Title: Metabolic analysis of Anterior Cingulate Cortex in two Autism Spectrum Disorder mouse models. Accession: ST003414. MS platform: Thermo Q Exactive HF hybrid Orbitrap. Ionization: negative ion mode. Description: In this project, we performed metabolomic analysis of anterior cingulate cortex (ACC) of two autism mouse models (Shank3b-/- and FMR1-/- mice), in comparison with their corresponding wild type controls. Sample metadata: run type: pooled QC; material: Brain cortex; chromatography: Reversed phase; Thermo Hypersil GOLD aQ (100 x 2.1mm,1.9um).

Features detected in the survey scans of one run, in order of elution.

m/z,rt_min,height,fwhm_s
606.987,1.28,3.3e4,1
510.862,1.28,3.1e4,2
680.960,1.28,3.1e4,2
576.892,1.28,2.9e4,1
575.992,1.28,2.6e4,2
514.933,1.28,2.6e4,2
772.931,1.28,2.5e4,1
824.923,1.28,2.2e4,1
596.030,1.28,2.2e4,1
546.966,1.28,9.6e4,3
628.968,1.28,7.0e4,2
648.027,1.28,5.0e4,4
700.980,1.28,4.0e4,3
742.919,1.28,3.9e4,1
782.985,1.28,3.6e4,1
533.037,1.28,3.5e4,1
584.943,1.28,2.9e4,2
559.995,1.28,2.9e4,2
575.039,1.28,2.6e4,1
745.029,1.28,2.6e4,1
710.972,1.28,2.5e4,2
616.933,1.28,2.3e4,1
715.991,1.29,8.9e4,4
602.041,1.29,8.2e4,5
696.934,1.29,5.0e4,2
797.994,1.29,4.8e4,1
601.005,1.29,4.6e4,1
503.027,1.29,4.3e4,2
585.031,1.29,4.2e4,2
622.058,1.29,3.8e4,1
536.010,1.30,1.7e5,4
520.036,1.30,1.7e5,4
618.014,1.30,1.4e5,4
633.987,1.30,1.2e5,4
574.075,1.30,1.1e5,2
539.092,1.30,9.7e4,2
570.993,1.30,9.7e4,2
576.073,1.30,9.6e4,4
592.046,1.30,8.6e4,4
595.129,1.30,8.3e4,2
771.066,1.30,8.0e4,3
504.063,1.30,7.8e4,4
551.984,1.30,7.2e4,4
700.017,1.30,7.0e4,4
674.052,1.30,6.9e4,4
590.048,1.30,6.9e4,2
558.101,1.30,6.8e4,1
523.118,1.30,6.4e4,2
549.041,1.30,4.8e4,2
538.010,1.30,4.8e4,2
533.067,1.30,4.8e4,2
731.965,1.30,4.8e4,5
531.064,1.30,4.7e4,1
678.107,1.31,2.8e5,3
636.167,1.31,2.6e5,3
607.058,1.31,2.4e5,4
509.081,1.31,2.3e5,3
662.133,1.31,2.2e5,3
631.087,1.31,2.2e5,2
591.085,1.31,2.2e5,4
599.139,1.31,2.0e5,2
689.063,1.31,1.8e5,3
760.111,1.31,1.7e5,3
620.193,1.31,1.6e5,2
526.075,1.31,1.5e5,2
525.055,1.31,1.5e5,3
705.037,1.31,1.4e5,2
776.086,1.31,1.4e5,2
544.064,1.31,1.4e5,2
565.118,1.31,1.3e5,3
610.057,1.31,1.2e5,3
725.079,1.31,1.2e5,4
673.089,1.31,1.1e5,4
575.110,1.31,1.1e5,3
858.089,1.31,1.1e5,2
642.042,1.31,1.1e5,2
646.157,1.31,1.1e5,2
623.032,1.31,1.1e5,3
694.082,1.31,1.1e5,2
787.041,1.31,1.1e5,3
542.049,1.31,1.1e5,2
744.136,1.31,1.0e5,2
663.097,1.31,9.8e4,2
609.058,1.31,9.7e4,2
539.009,1.31,9.6e4,3
506.082,1.31,9.3e4,2
586.065,1.31,9.2e4,5
647.123,1.31,9.1e4,2
718.172,1.31,9.0e4,2
745.102,1.31,8.8e4,4
598.102,1.31,8.8e4,2
547.037,1.31,8.7e4,2
581.092,1.31,8.4e4,2
555.019,1.31,8.1e4,6
842.114,1.31,8.0e4,2
626.068,1.31,8.0e4,3
724.010,1.31,7.8e4,5
549.144,1.31,7.7e4,2
894.110,1.31,7.6e4,3
556.054,1.31,7.5e4,6
528.090,1.31,7.1e4,2
558.013,1.31,6.7e4,6
803.015,1.31,6.4e4,3
764.156,1.31,6.3e4,2
754.011,1.31,6.2e4,6
761.076,1.31,6.1e4,2
593.085,1.31,5.9e4,2
729.127,1.31,5.1e4,2
556.978,1.31,4.9e4,3
652.959,1.31,4.8e4,4
872.980,1.31,4.6e4,4
640.020,1.31,4.6e4,5
639.140,1.31,2.8e5,3
741.055,1.31,2.7e5,4
899.129,1.31,2.6e5,3
687.197,1.31,2.5e5,3
785.175,1.31,2.4e5,3
521.973,1.31,2.4e5,6
844.052,1.31,2.3e5,3
634.081,1.31,2.3e5,3
536.103,1.31,2.2e5,3
563.032,1.31,2.1e5,4
757.101,1.31,2.1e5,3
773.002,1.31,2.1e5,4
604.049,1.31,2.0e5,3
572.100,1.31,1.9e5,3
618.108,1.31,1.9e5,3
547.058,1.31,1.9e5,4
883.155,1.31,1.9e5,3
705.130,1.31,1.8e5,3
748.073,1.31,1.7e5,3
839.034,1.31,1.7e5,4
915.102,1.31,1.7e5,3
855.007,1.31,1.6e5,4
762.046,1.31,1.6e5,3
716.085,1.31,1.5e5,3
645.036,1.31,1.5e5,4
787.134,1.31,1.5e5,3
732.059,1.31,1.5e5,3
689.156,1.31,1.4e5,3
926.056,1.31,1.4e5,3
552.078,1.31,1.4e5,3
690.998,1.31,1.3e5,4
910.083,1.31,1.3e5,3
803.108,1.31,1.3e5,3
626.032,1.31,1.3e5,3
518.171,1.31,1.3e5,3
661.010,1.31,1.3e5,4
833.095,1.31,1.2e5,3
629.062,1.31,1.2e5,4
814.063,1.31,1.2e5,3
796.131,1.31,1.2e5,3
595.020,1.31,1.2e5,4
666.068,1.31,1.2e5,3
520.129,1.31,1.1e5,3
554.982,1.31,1.1e5,3
779.085,1.31,1.1e5,3
798.088,1.31,1.1e5,3
650.055,1.31,1.0e5,3
627.103,1.31,1.0e5,4
708.035,1.31,1.0e5,2
743.014,1.31,1.0e5,4
579.006,1.31,1.0e5,4
775.000,1.31,1.0e5,4
727.040,1.31,9.4e4,4
870.982,1.31,9.2e4,4
942.028,1.31,8.8e4,3
698.151,1.31,8.7e4,3
823.058,1.31,8.6e4,4
711.070,1.31,8.2e4,3
830.037,1.31,7.9e4,3
594.082,1.31,7.9e4,3
531.084,1.31,7.9e4,3
764.046,1.31,7.5e4,3
860.025,1.31,7.1e4,3
788.976,1.31,7.0e4,4
517.025,1.31,6.9e4,4
857.007,1.31,6.9e4,4
825.059,1.31,6.3e4,3
628.028,1.31,6.1e4,2
692.996,1.31,6.0e4,4
841.032,1.31,6.0e4,5
514.006,1.31,5.9e4,4
825.018,1.31,5.9e4,4
840.992,1.31,5.8e4,4
937.011,1.31,5.6e4,4
738.039,1.31,5.5e4,4
928.059,1.31,5.4e4,3
663.010,1.31,5.2e4,3
944.028,1.31,5.1e4,3
529.125,1.31,5.0e4,3
533.000,1.31,4.9e4,3
836.016,1.31,4.8e4,4
642.003,1.31,4.8e4,6
501.052,1.31,4.4e4,3
646.070,1.33,2.3e5,3
630.096,1.33,2.2e5,3
564.066,1.33,1.8e5,3
728.075,1.33,1.6e5,3
532.118,1.33,1.5e5,3
744.048,1.33,1.4e5,3
799.126,1.33,1.2e5,3
786.140,1.33,1.0e5,3
826.055,1.33,1.0e5,3
758.988,1.33,8.1e4,4
523.967,1.33,6.6e4,6
851.986,1.33,3.8e4,7
581.906,1.33,3.4e4,6
685.980,1.34,2.7e5,7
572.028,1.34,2.3e5,6
670.006,1.34,2.1e5,7
575.021,1.34,2.1e5,4
701.954,1.34,1.9e5,7
559.046,1.34,1.8e5,4
783.958,1.34,1.5e5,7
672.998,1.34,1.5e5,4
657.025,1.34,1.5e5,4
767.984,1.34,1.4e5,7
619.950,1.34,1.2e5,7
573.987,1.34,1.1e5,7
585.975,1.34,1.0e5,4
503.972,1.34,1.0e5,4
589.961,1.34,8.9e4,7
703.952,1.34,8.5e4,7
654.032,1.34,8.4e4,7
752.009,1.34,8.3e4,7
671.965,1.34,8.3e4,6
601.950,1.34,8.0e4,4
683.955,1.34,7.1e4,4
687.939,1.34,6.5e4,5
769.942,1.34,6.2e4,6
655.991,1.34,6.1e4,6
717.927,1.34,5.9e4,6
769.980,1.34,5.8e4,8
524.960,1.34,5.5e4,7
753.969,1.34,5.2e4,6
621.947,1.34,4.7e4,7
507.958,1.34,4.7e4,5
799.932,1.36,8.9e4,7
682.960,1.36,7.0e4,9
785.956,1.36,6.8e4,5
881.937,1.36,6.8e4,4
865.962,1.36,6.6e4,7
584.982,1.36,5.0e4,9
527.981,1.36,4.9e4,4
666.987,1.36,4.3e4,8
522.017,1.36,4.0e4,4
807.918,1.36,3.9e4,4
823.892,1.36,3.8e4,5
764.964,1.36,3.7e4,5
511.083,1.38,2.0e5,6
535.087,1.38,1.0e5,3
665.218,1.38,9.3e4,4
597.085,1.38,8.8e4,3
635.041,1.38,7.8e4,3
827.272,1.38,6.2e4,3
618.088,1.38,5.3e4,3
503.164,1.38,5.2e4,3
554.065,1.38,5.2e4,3
533.067,1.38,5.0e4,4
543.955,1.38,4.8e4,4
615.095,1.38,4.1e4,3
989.327,1.38,3.8e4,3
709.939,1.38,3.5e4,4
554.953,1.38,3.0e4,5
862.944,1.38,2.8e4,3
565.055,1.38,2.8e4,3
641.933,1.38,2.7e4,3
700.932,1.38,2.6e4,4
839.867,1.38,2.4e4,4
548.943,1.39,8.7e4,4
549.041,1.39,8.6e4,3
532.970,1.39,6.5e4,3
586.900,1.39,6.1e4,5
540.056,1.39,5.3e4,4
630.947,1.39,5.0e4,3
668.904,1.39,4.7e4,5
725.914,1.39,4.7e4,5
646.923,1.39,4.6e4,4
564.918,1.39,4.3e4,4
741.887,1.39,3.4e4,5
559.996,1.39,3.2e4,5
748.949,1.39,3.2e4,4
878.917,1.39,3.2e4,5
504.897,1.39,3.0e4,5
766.881,1.39,2.6e4,5
674.867,1.39,2.6e4,5
542.933,1.39,2.6e4,6
700.851,1.39,2.4e4,6
536.924,1.39,2.4e4,5
576.009,1.39,2.3e4,4
628.969,1.39,2.2e4,5
750.910,1.39,2.2e4,3
600.915,1.40,1.8e5,6
794.913,1.40,1.7e5,6
810.887,1.40,1.5e5,5
584.941,1.40,1.4e5,7
616.889,1.40,1.2e5,7
778.939,1.40,1.2e5,6
518.911,1.40,1.1e5,7
682.919,1.40,1.0e5,7
574.011,1.40,8.4e4,5
826.860,1.40,7.8e4,5
892.890,1.40,6.8e4,5
664.987,1.40,6.8e4,5
671.990,1.40,6.7e4,4
558.037,1.40,6.6e4,4
796.870,1.40,6.6e4,5
908.864,1.40,6.3e4,5
568.967,1.40,6.0e4,7
570.926,1.40,5.8e4,5
876.915,1.40,5.7e4,5
764.923,1.40,5.6e4,5
567.009,1.40,5.3e4,5
762.964,1.40,5.3e4,6
916.849,1.40,5.2e4,5
744.856,1.40,5.0e4,6
684.878,1.40,4.7e4,5
687.964,1.40,4.3e4,4
774.921,1.40,4.1e4,6
602.873,1.40,4.0e4,5
632.863,1.40,4.0e4,6
894.893,1.40,3.7e4,4
586.940,1.40,3.6e4,6
507.981,1.40,3.6e4,4
798.874,1.40,3.5e4,6
860.941,1.40,3.3e4,4
704.919,1.40,3.2e4,5
670.899,1.40,3.2e4,4
934.830,1.40,3.1e4,4
634.903,1.40,3.1e4,4
504.935,1.40,3.1e4,6
910.864,1.40,3.0e4,5
782.897,1.40,3.0e4,4
900.876,1.40,2.9e4,4
652.931,1.40,2.9e4,5
990.867,1.40,2.9e4,4
640.041,1.40,2.9e4,4
974.892,1.40,2.8e4,3
918.855,1.40,2.8e4,4
521.034,1.40,2.8e4,7
862.899,1.40,2.8e4,4
650.971,1.40,2.7e4,6
662.105,1.40,2.7e4,4
618.927,1.40,2.6e4,6
544.022,1.40,2.6e4,4
575.970,1.40,2.6e4,4
782.855,1.40,2.6e4,4
924.837,1.40,2.6e4,4
673.988,1.40,2.5e4,4
894.846,1.40,2.5e4,4
904.839,1.40,2.5e4,4
574.879,1.40,2.5e4,7
505.060,1.40,2.4e4,5
606.865,1.40,2.4e4,5
554.019,1.40,2.4e4,8
896.853,1.40,2.4e4,6
656.918,1.40,2.3e4,4
610.835,1.40,2.3e4,5
652.995,1.40,2.2e4,6
661.967,1.40,2.2e4,6
842.833,1.40,2.2e4,4
696.935,1.41,2.8e5,6
500.979,1.41,2.5e5,6
582.983,1.41,1.9e5,6
728.883,1.41,1.9e5,5
548.901,1.41,1.8e5,7
680.961,1.41,1.6e5,6
736.870,1.41,1.4e5,6
594.939,1.41,1.3e5,8
646.879,1.41,1.3e5,6
698.893,1.41,1.2e5,5
502.937,1.41,1.1e5,7
834.849,1.41,9.7e4,6
720.895,1.41,8.7e4,6
850.822,1.41,8.4e4,6
791.893,1.41,7.8e4,7
550.900,1.41,7.8e4,7
710.888,1.41,7.7e4,7
714.867,1.41,7.5e4,6
556.946,1.41,7.3e4,7
818.874,1.41,7.3e4,6
780.896,1.41,6.7e4,5
738.828,1.41,6.7e4,6
666.945,1.41,6.5e4,6
790.895,1.41,6.2e4,6
722.854,1.41,6.2e4,6
807.866,1.41,5.9e4,6
656.015,1.41,5.9e4,4
932.826,1.41,5.8e4,4
676.943,1.41,5.3e4,7
590.891,1.41,5.2e4,7
806.867,1.41,5.1e4,6
578.964,1.41,5.0e4,8
686.812,1.41,5.0e4,6
506.890,1.41,5.0e4,6
608.839,1.41,4.8e4,7
604.868,1.41,4.6e4,7
716.872,1.41,4.5e4,7
569.993,1.41,4.5e4,6
